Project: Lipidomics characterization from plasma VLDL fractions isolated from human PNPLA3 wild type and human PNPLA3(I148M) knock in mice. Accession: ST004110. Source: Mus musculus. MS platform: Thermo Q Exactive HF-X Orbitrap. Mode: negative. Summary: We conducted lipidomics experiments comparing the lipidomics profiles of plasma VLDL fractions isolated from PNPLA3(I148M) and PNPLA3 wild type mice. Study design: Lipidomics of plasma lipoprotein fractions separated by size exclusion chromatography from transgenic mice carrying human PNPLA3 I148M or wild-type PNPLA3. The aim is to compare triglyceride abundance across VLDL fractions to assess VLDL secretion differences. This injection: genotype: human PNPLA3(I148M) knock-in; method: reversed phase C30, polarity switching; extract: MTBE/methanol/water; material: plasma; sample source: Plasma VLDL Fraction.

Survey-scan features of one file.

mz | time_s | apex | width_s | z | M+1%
348.8700 | 215 | 4.6e6 | 289 | - | -
350.8676 | 215 | 8.6e5 | 263 | - | -
248.9007 | 215 | 5.6e5 | 29 | - | -
358.8994 | 216 | 1.4e6 | 269 | - | -
526.3523 | 230 | 5.4e5 | 12 | 1 | 33
554.3472 | 236 | 1.3e6 | 11 | 1 | 31
249.0495 | 245 | 4.9e5 | 6 | - | -
249.0453 | 247 | 5.7e5 | 45 | - | -
248.8974 | 250 | 4.5e5 | 10 | - | -
248.9025 | 254 | 5.9e5 | 26 | - | -
249.0419 | 255 | 4.3e5 | 7 | - | -
249.0448 | 258 | 5.8e5 | 6 | - | -
327.2335 | 262 | 4.8e5 | 9 | 1 | 24
248.8979 | 262 | 4.7e5 | 7 | - | -
249.0485 | 265 | 5.3e5 | 8 | - | -
568.3630 | 269 | 4.1e6 | 11 | 1 | 30
248.9020 | 274 | 6.0e5 | 12 | - | -
303.2335 | 284 | 4.0e5 | 8 | 1 | 27
352.2863 | 291 | 2.1e6 | 10 | 1 | 23
249.0463 | 292 | 5.8e5 | 6 | - | -
315.0927 | 293 | 1.4e6 | 24 | 1 | 12
286.0661 | 293 | 7.0e5 | 19 | 1 | 8
343.0876 | 293 | 5.2e5 | 23 | - | -
568.3630 | 294 | 4.7e7 | 10 | 1 | 30
357.1034 | 294 | 7.4e6 | 21 | 1 | 11
329.1084 | 294 | 9.4e5 | 15 | 1 | 12
243.1101 | 294 | 7.7e5 | 22 | - | -
248.8972 | 294 | 4.0e5 | 6 | - | -
508.3413 | 295 | 1.7e6 | 10 | 1 | 28
636.3507 | 295 | 7.6e5 | 10 | 1 | 31
594.3789 | 301 | 7.1e5 | 13 | 1 | 36
606.8494 | 301 | 5.2e5 | 25 | 1 | 18
586.9038 | 302 | 6.2e5 | 27 | - | -
249.0494 | 302 | 4.7e5 | 25 | - | -
622.8619 | 302 | 4.5e5 | 30 | 1 | 19
618.8681 | 303 | 5.3e5 | 26 | 1 | 19
226.9785 | 304 | 7.9e5 | 15 | - | -
570.8907 | 304 | 6.0e5 | 21 | 1 | 19
518.9161 | 304 | 5.3e5 | 12 | 1 | 17
502.9037 | 304 | 5.2e5 | 10 | 1 | 15
